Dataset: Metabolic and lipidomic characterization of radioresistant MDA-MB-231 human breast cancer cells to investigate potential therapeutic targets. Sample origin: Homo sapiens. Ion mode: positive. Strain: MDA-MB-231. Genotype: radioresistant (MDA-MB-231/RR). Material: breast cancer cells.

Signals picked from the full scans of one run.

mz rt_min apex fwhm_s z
806.6 1.96 2.1e4 3 -
843.1 1.96 2.1e4 5 -
814.1 1.97 2.5e4 7 -
798.3 1.97 2.4e4 1 -
1037.1 1.97 2.3e4 6 -
688.5 1.97 2.1e4 1 -
707.8 1.97 2.0e4 1 -
763.1 1.97 2.2e4 6 1
757.7 1.97 2.0e4 1 -
1009.4 1.97 4.1e4 8 -
834.0 1.97 3.4e4 3 -
793.7 1.97 2.1e4 1 -
598.4 1.97 2.2e4 1 -
576.5 1.97 3.9e4 1 -
722.4 1.97 2.6e4 2 -
596.1 1.97 2.6e4 3 -
564.9 1.97 2.2e4 2 -
591.2 1.98 2.4e4 7 -
485.1 1.98 2.1e4 2 -
1039.0 1.99 2.2e4 1 -
